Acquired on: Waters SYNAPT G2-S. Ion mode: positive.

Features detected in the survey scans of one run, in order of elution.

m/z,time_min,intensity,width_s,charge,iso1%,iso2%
623.442,20.50,3.2e2,8,-,-,-
275.045,20.50,2.8e2,31,-,-,-
460.475,20.52,4.4e2,15,-,-,-
783.135,20.52,3.8e2,28,-,-,-
373.181,20.52,3.2e2,42,-,-,-
313.155,20.52,3.2e2,23,-,-,-
360.382,20.52,3.1e2,32,-,-,-
157.973,20.54,4.4e2,25,-,-,-
424.161,20.54,3.9e2,11,-,-,-
409.178,20.54,3.7e2,11,-,-,-
457.153,20.54,2.9e2,28,-,-,-
363.305,20.57,3.8e2,46,-,-,-
547.354,20.57,2.8e2,18,-,-,-
351.112,20.59,3.8e2,19,-,-,-
344.111,20.59,3.0e2,21,-,-,-
453.203,20.59,3.0e2,49,-,-,-
361.065,20.61,4.0e2,21,-,-,-
519.130,20.61,3.1e2,23,-,-,-
664.449,20.61,2.7e2,37,-,-,-
430.432,20.62,3.3e2,15,-,-,-
194.077,20.64,5.6e2,63,-,-,-
424.195,20.64,3.4e2,14,-,-,-
400.978,20.64,3.4e2,38,-,-,-
336.150,20.64,2.9e2,10,-,-,-
639.269,20.66,3.7e2,37,-,-,-
375.210,20.66,3.3e2,31,-,-,-
391.203,20.66,3.0e2,12,-,-,-
261.074,20.68,3.3e2,16,-,-,-
332.945,20.68,3.0e2,7,-,-,-
615.445,20.68,2.8e2,13,-,-,-
763.218,20.69,4.1e2,11,-,-,-
135.079,20.69,3.1e2,48,-,-,-
621.389,20.69,3.0e2,28,-,-,-
332.301,20.69,2.9e2,21,-,-,-
538.162,20.72,5.7e2,6,-,-,-
418.237,20.72,5.6e2,23,-,-,-
504.097,20.72,2.9e2,10,-,-,-
282.048,20.74,4.1e2,10,-,-,-
710.195,20.74,2.9e2,26,-,-,-
614.474,20.74,2.9e2,11,-,-,-
389.089,20.76,5.6e2,57,-,-,-
318.073,20.76,4.3e2,44,-,-,-
408.357,20.76,4.3e2,11,-,-,-
600.458,20.76,3.5e2,25,-,-,-
321.126,20.76,3.4e2,52,-,-,-
533.336,20.76,2.8e2,36,-,-,-
275.102,20.77,5.6e2,50,-,-,-
303.062,20.77,5.1e2,16,-,-,-
837.215,20.77,4.7e2,18,-,-,-
305.042,20.79,5.6e2,11,-,-,-
294.170,20.79,5.0e2,25,-,-,-
422.466,20.79,5.0e2,34,-,-,-
207.030,20.79,3.4e2,16,-,-,-
361.082,20.79,2.8e2,19,-,-,-
283.089,20.81,5.5e2,14,-,-,-
663.443,20.81,5.0e2,29,-,-,-
416.030,20.81,5.0e2,25,-,-,-
472.444,20.82,4.7e2,30,-,-,-
336.146,20.82,4.3e2,25,-,-,-
195.183,20.82,2.9e2,9,-,-,-
377.093,20.82,2.8e2,9,-,-,-
210.990,20.82,2.8e2,8,-,-,-
326.960,20.84,3.4e2,43,-,-,-
342.014,20.86,4.1e2,26,-,-,-
792.659,20.86,2.9e2,15,-,-,-
266.996,20.88,5.2e2,20,-,-,-
313.157,20.88,3.0e2,10,-,-,-
365.105,20.89,3.6e2,50,-,-,-
306.302,20.91,4.6e2,35,-,-,-
781.149,20.91,4.1e2,5,-,-,-
394.434,20.91,3.8e2,60,-,-,-
266.116,20.91,3.5e2,35,-,-,-
242.280,20.91,3.1e2,16,-,-,-
368.422,20.93,3.4e2,9,-,-,-
144.100,20.93,2.8e2,18,-,-,-
440.169,20.94,5.2e2,10,-,-,-
504.101,20.94,4.0e2,14,-,-,-
372.089,20.94,3.9e2,10,-,-,-
261.128,20.94,3.2e2,15,-,-,-
332.981,20.96,3.1e2,9,-,-,-
764.209,20.96,3.1e2,12,-,-,-
453.201,20.96,2.9e2,45,-,-,-
404.092,20.99,3.3e2,27,-,-,-
409.177,20.99,3.1e2,19,-,-,-
373.116,20.99,2.8e2,24,-,-,-
577.364,21.01,3.2e2,51,-,-,-
368.176,21.01,2.9e2,13,-,-,-
727.217,21.02,3.0e2,31,-,-,-
185.061,21.02,3.0e2,18,-,-,-
446.128,21.04,5.7e2,27,-,-,-
803.240,21.04,4.7e2,10,-,-,-
361.068,21.04,4.6e2,18,-,-,-
209.169,21.04,3.8e2,18,-,-,-
351.151,21.04,3.2e2,11,-,-,-
305.154,21.04,3.0e2,10,-,-,-
348.320,21.06,5.5e2,62,-,-,-
330.093,21.08,4.6e2,10,-,-,-
165.111,21.08,3.5e2,40,-,-,-
494.196,21.08,3.3e2,18,-,-,-
277.100,21.08,3.2e2,11,-,-,-
688.510,21.08,3.2e2,6,-,-,-
224.088,21.08,3.0e2,27,-,-,-
132.100,21.09,4.1e2,24,-,-,-
591.378,21.09,3.2e2,29,-,-,-
691.590,21.11,4.3e2,40,-,-,-
544.163,21.11,3.8e2,51,-,-,-
345.150,21.11,3.0e2,19,-,-,-
373.179,21.11,2.9e2,14,-,-,-
178.871,21.11,2.8e2,33,-,-,-
280.114,21.13,4.2e2,35,-,-,-
327.377,21.13,3.2e2,13,-,-,-
489.049,21.13,3.1e2,43,-,-,-
404.087,21.13,3.1e2,20,-,-,-
419.118,21.14,3.4e2,37,-,-,-
353.124,21.14,3.3e2,30,-,-,-
372.087,21.14,3.0e2,13,-,-,-
291.083,21.14,2.7e2,16,-,-,-
474.458,21.16,5.6e2,41,-,-,-
837.234,21.16,4.4e2,24,-,-,-
326.962,21.18,4.8e2,13,-,-,-
303.064,21.18,3.8e2,5,-,-,-
275.045,21.18,2.8e2,39,-,-,-
221.081,21.20,3.3e2,19,-,-,-
409.177,21.21,3.8e2,48,-,-,-
531.525,21.21,3.6e2,69,-,-,-
614.472,21.21,3.2e2,24,-,-,-
286.307,21.21,3.2e2,21,-,-,-
336.151,21.21,3.1e2,6,-,-,-
159.968,21.21,3.1e2,12,-,-,-
838.227,21.21,2.9e2,13,-,-,-
415.145,21.23,3.3e2,41,-,-,-
474.130,21.23,3.1e2,14,-,-,-
129.100,21.23,2.7e2,8,-,-,-
689.182,21.26,4.6e2,8,1,64,-
705.110,21.26,4.5e2,9,-,-,-
242.280,21.26,3.3e2,7,-,-,-
403.406,21.26,3.1e2,26,-,-,-
361.096,21.26,3.0e2,12,-,-,-
352.209,21.26,2.9e2,14,-,-,-
482.398,21.26,2.8e2,12,-,-,-
538.162,21.28,4.8e2,6,-,-,-
303.061,21.28,4.0e2,34,-,-,-
681.570,21.28,3.8e2,17,-,-,-
400.978,21.28,3.3e2,17,-,-,-
368.178,21.28,3.1e2,10,-,-,-
710.196,21.28,3.0e2,20,-,-,-
210.990,21.28,3.0e2,15,-,-,-
346.126,21.29,5.6e2,12,-,-,-
282.047,21.29,4.1e2,15,-,-,-
377.091,21.31,4.8e2,39,-,-,-
764.202,21.31,3.0e2,43,-,-,-
429.231,21.33,3.0e2,11,-,-,-
614.476,21.33,3.0e2,27,-,-,-
505.102,21.33,3.0e2,5,-,-,-
430.434,21.33,2.8e2,21,-,-,-
208.094,21.34,4.5e2,4,-,-,-
368.420,21.34,3.5e2,27,-,-,-
615.393,21.34,3.1e2,45,-,-,-
332.302,21.36,4.0e2,33,-,-,-
440.165,21.36,2.9e2,12,-,-,-
375.209,21.38,3.1e2,22,-,-,-
430.155,21.38,3.1e2,49,-,-,-
343.988,21.40,3.2e2,13,-,-,-
351.149,21.40,3.1e2,11,-,-,-
343.012,21.40,3.0e2,9,-,-,-
326.960,21.41,4.3e2,6,-,-,-
489.312,21.41,3.7e2,17,-,-,-
357.060,21.41,3.5e2,17,-,-,-
361.085,21.41,3.3e2,14,-,-,-
343.069,21.41,3.0e2,8,-,-,-
420.237,21.43,4.6e2,15,-,-,-
430.084,21.43,3.9e2,32,-,-,-
529.509,21.43,3.7e2,24,-,-,-
401.259,21.43,3.0e2,16,-,-,-
577.117,21.43,2.9e2,20,-,-,-
497.227,21.43,2.8e2,37,-,-,-
618.340,21.45,3.2e2,24,-,-,-
130.157,21.48,5.3e2,20,-,-,-
494.192,21.48,3.9e2,60,-,-,-
637.295,21.48,3.6e2,76,-,-,-
321.127,21.48,3.5e2,19,-,-,-
376.350,21.50,4.6e2,7,-,-,-
633.100,21.50,4.2e2,12,-,-,-
277.114,21.50,3.4e2,36,-,-,-
666.570,21.50,3.0e2,10,-,-,-
361.067,21.50,3.0e2,8,-,-,-
403.102,21.53,4.5e2,11,-,-,-
417.111,21.53,3.4e2,10,-,-,-
351.106,21.53,3.4e2,12,-,-,-
387.131,21.53,2.9e2,25,-,-,-
336.148,21.54,4.6e2,21,-,-,-
376.094,21.54,4.5e2,55,-,-,-
210.989,21.54,2.9e2,9,-,-,-
420.233,21.56,4.0e2,21,-,-,-
710.198,21.56,3.8e2,23,-,-,-
547.350,21.56,3.1e2,9,-,-,-
356.065,21.58,5.8e2,23,-,-,-
318.073,21.58,5.0e2,57,-,-,-
232.093,21.58,3.1e2,21,-,-,-
284.989,21.58,2.9e2,12,-,-,-
132.100,21.58,2.8e2,39,-,-,-
407.181,21.60,5.0e2,38,-,-,-
199.177,21.60,2.8e2,24,-,-,-
286.305,21.61,3.0e2,65,-,-,-
533.336,21.61,2.9e2,17,-,-,-
333.053,21.63,3.6e2,25,-,-,-
357.065,21.63,3.4e2,15,-,-,-
379.130,21.63,3.0e2,12,-,-,-
505.096,21.63,2.9e2,35,-,-,-
330.093,21.65,5.5e2,24,-,-,-
283.085,21.65,5.4e2,45,-,-,-
637.459,21.65,3.2e2,7,-,-,-
351.149,21.65,3.2e2,11,-,-,-
783.134,21.65,3.2e2,37,-,-,-
393.242,21.66,5.8e2,6,-,-,-
351.110,21.66,4.8e2,24,-,-,-
709.117,21.66,3.4e2,23,-,-,-
342.012,21.68,3.5e2,37,-,-,-
372.089,21.68,3.4e2,23,-,-,-
446.127,21.70,5.5e2,31,-,-,-
726.220,21.70,3.4e2,19,-,-,-
297.041,21.70,3.2e2,34,-,-,-
294.070,21.72,5.7e2,14,-,-,-
681.570,21.72,5.4e2,9,-,-,-
394.434,21.72,5.1e2,17,-,-,-
366.409,21.72,4.0e2,8,-,-,-
404.097,21.72,3.8e2,16,-,-,-
430.434,21.72,3.6e2,15,-,-,-
326.964,21.73,3.3e2,9,-,-,-
404.091,21.73,2.9e2,24,-,-,-
287.089,21.75,4.6e2,17,-,-,-
403.407,21.75,3.2e2,48,-,-,-
310.197,21.75,3.0e2,52,-,-,-
621.389,21.75,3.0e2,18,-,-,-
360.381,21.75,3.0e2,11,-,-,-
332.183,21.75,2.8e2,24,-,-,-
230.137,21.77,5.7e2,16,-,-,-
689.195,21.77,4.4e2,7,-,-,-
172.092,21.77,3.8e2,23,-,-,-
361.067,21.77,3.5e2,26,-,-,-
780.130,21.80,5.8e2,6,-,-,-
321.125,21.80,3.1e2,12,-,-,-
312.359,21.81,4.1e2,18,-,-,-
253.223,21.81,3.9e2,114,-,-,-
277.101,21.81,3.8e2,32,-,-,-
144.100,21.83,4.8e2,29,-,-,-
474.463,21.83,4.5e2,9,-,-,-
803.239,21.83,4.5e2,13,-,-,-
166.083,21.83,3.6e2,3,-,-,-
357.060,21.83,3.2e2,11,-,-,-
504.099,21.86,4.2e2,36,-,-,-
221.082,21.86,4.2e2,22,-,-,-
373.181,21.86,3.7e2,21,-,-,-
783.139,21.86,3.2e2,47,-,-,-
387.093,21.86,3.0e2,60,-,-,-
615.445,21.86,2.8e2,15,-,-,-
209.170,21.88,3.4e2,9,-,-,-
614.472,21.88,3.1e2,6,-,-,-
288.081,21.90,3.5e2,4,-,-,-
372.086,21.90,3.2e2,6,-,-,-
351.150,21.90,2.7e2,15,-,-,-
429.086,21.93,4.5e2,20,-,-,-
365.152,21.93,3.5e2,51,-,-,-
633.102,21.93,3.2e2,25,-,-,-
326.961,21.95,4.7e2,18,-,-,-
357.063,21.95,3.4e2,32,-,-,-
637.294,21.97,4.6e2,9,1,34,-
470.129,21.97,3.5e2,22,-,-,-
139.986,21.97,2.8e2,16,-,-,-
344.109,21.98,4.6e2,6,-,-,-
430.084,21.98,3.5e2,21,-,-,-
261.073,21.98,3.4e2,37,-,-,-
725.211,21.98,3.3e2,10,-,-,-
453.203,21.98,3.1e2,35,-,-,-
408.357,22.00,4.8e2,27,-,-,-
803.226,22.00,4.4e2,8,-,-,-
539.154,22.00,4.3e2,11,-,-,-
417.028,22.00,3.3e2,26,-,-,-
336.149,22.00,3.3e2,18,-,-,-
232.093,22.00,3.2e2,20,-,-,-
329.100,22.00,2.9e2,44,-,-,-
287.087,22.04,4.8e2,5,-,-,-
681.566,22.04,4.0e2,32,-,-,-
288.087,22.08,4.4e2,5,-,-,-
505.098,22.08,2.8e2,8,-,-,-
780.128,22.10,3.2e2,6,-,-,-
531.524,22.10,3.1e2,13,-,-,-
181.167,22.12,5.5e2,10,-,-,-
332.055,22.13,3.7e2,5,-,-,-
373.178,22.13,3.1e2,13,-,-,-
424.195,22.13,3.0e2,39,-,-,-
781.128,22.15,4.2e2,7,-,-,-
266.996,22.15,3.6e2,35,-,-,-
352.208,22.15,3.4e2,8,-,-,-
837.237,22.15,3.4e2,10,-,-,-
635.401,22.17,3.5e2,10,-,-,-
242.279,22.18,3.4e2,7,-,-,-
360.084,22.20,3.9e2,9,-,-,-
283.046,22.20,3.6e2,17,-,-,-
330.095,22.20,3.5e2,8,-,-,-
556.433,22.20,3.2e2,71,-,-,-
502.490,22.22,5.5e2,27,-,-,-
708.120,22.22,4.7e2,18,-,-,-
313.153,22.22,3.3e2,22,-,-,-
275.097,22.24,5.3e2,6,-,-,-
691.592,22.24,3.4e2,9,-,-,-
803.234,22.25,4.6e2,32,-,-,-
387.126,22.27,3.8e2,13,-,-,-
327.196,22.27,2.8e2,12,-,-,-
468.382,22.27,2.7e2,95,-,-,-
488.506,22.29,4.3e2,10,-,-,-
420.234,22.30,4.1e2,12,-,-,-
391.203,22.30,3.2e2,59,-,-,-
261.074,22.30,2.9e2,60,-,-,-
363.305,22.30,2.9e2,11,-,-,-
802.246,22.33,4.7e2,18,1,64,-
327.376,22.33,4.3e2,33,-,-,-
280.114,22.33,4.1e2,58,-,-,-
230.136,22.33,3.8e2,17,-,-,-
633.102,22.33,3.0e2,12,-,-,-
725.509,22.33,2.8e2,22,-,-,-
389.087,22.35,4.3e2,7,-,-,-
494.190,22.35,3.7e2,8,-,-,-
430.433,22.35,3.6e2,16,-,-,-
207.029,22.35,3.5e2,75,-,-,-
457.154,22.35,3.2e2,23,-,-,-
166.083,22.35,2.8e2,16,-,-,-
725.226,22.37,4.6e2,8,-,-,-
342.013,22.37,4.5e2,24,-,-,-
376.095,22.37,4.4e2,22,-,-,-
544.162,22.37,3.9e2,11,-,-,-
489.311,22.37,3.7e2,28,-,-,-
286.069,22.37,3.1e2,14,-,-,-
664.450,22.37,3.1e2,17,-,-,-
310.197,22.37,3.0e2,12,-,-,-
430.155,22.37,2.9e2,20,-,-,-
375.211,22.40,4.1e2,13,-,-,-
751.222,22.40,4.0e2,23,-,-,-
253.225,22.40,3.6e2,8,-,-,-
221.082,22.40,3.4e2,21,-,-,-
577.361,22.40,3.1e2,28,-,-,-
199.179,22.40,2.8e2,9,-,-,-
725.219,22.42,5.3e2,33,-,-,-
313.156,22.42,3.5e2,29,-,-,-
278.097,22.44,5.9e2,49,-,-,-
418.236,22.44,4.3e2,9,-,-,-
332.350,22.44,4.0e2,13,-,-,-
333.054,22.45,3.0e2,24,-,-,-
353.123,22.45,3.0e2,9,-,-,-
658.501,22.45,2.8e2,14,-,-,-
376.351,22.47,5.8e2,40,-,-,-
170.127,22.47,4.6e2,47,-,-,-
266.115,22.47,4.3e2,59,-,-,-
614.178,22.47,4.2e2,8,-,-,-
478.220,22.47,3.5e2,38,-,-,-
252.119,22.47,2.8e2,12,-,-,-
376.355,22.49,4.5e2,15,-,-,-
163.073,22.49,3.5e2,94,-,-,-
429.234,22.49,3.3e2,12,-,-,-
277.114,22.49,3.1e2,55,-,-,-
523.594,22.49,3.0e2,6,-,-,-
726.223,22.49,2.8e2,24,-,-,-
440.169,22.50,5.4e2,15,-,-,-
639.268,22.50,4.0e2,59,-,-,-
544.164,22.50,3.6e2,18,-,-,-
488.506,22.50,3.5e2,11,-,-,-
351.150,22.50,2.8e2,39,-,-,-
336.145,22.52,3.8e2,19,-,-,-
413.260,22.52,2.9e2,14,-,-,-
503.327,22.54,3.4e2,22,-,-,-
691.585,22.54,3.1e2,82,-,-,-
178.871,22.54,2.8e2,33,-,-,-
403.103,22.56,5.0e2,20,-,-,-
310.163,22.56,4.7e2,61,-,-,-
344.105,22.56,2.9e2,12,-,-,-
360.329,22.56,2.9e2,18,-,-,-
361.135,22.56,2.9e2,12,-,-,-
360.082,22.57,4.7e2,10,-,-,-
332.059,22.57,3.2e2,9,-,-,-
373.115,22.57,2.9e2,9,-,-,-
489.047,22.57,2.9e2,19,-,-,-
633.098,22.60,2.9e2,22,-,-,-
430.084,22.60,2.9e2,21,-,-,-
418.239,22.62,5.5e2,16,-,-,-
277.100,22.62,4.0e2,25,-,-,-
321.126,22.62,3.5e2,21,-,-,-
403.406,22.62,3.3e2,13,-,-,-
230.137,22.64,3.9e2,17,-,-,-
424.199,22.64,3.3e2,10,-,-,-
547.351,22.64,2.9e2,20,-,-,-
353.206,22.64,2.8e2,10,-,-,-
400.978,22.64,2.7e2,74,-,-,-
631.104,22.65,4.8e2,14,-,-,-
472.439,22.65,3.2e2,6,-,-,-
310.197,22.65,3.0e2,28,-,-,-
417.030,22.65,2.9e2,16,-,-,-
287.088,22.67,4.5e2,45,-,-,-
336.149,22.67,4.5e2,5,-,-,-
332.303,22.67,4.0e2,49,-,-,-
445.286,22.67,3.6e2,22,-,-,-
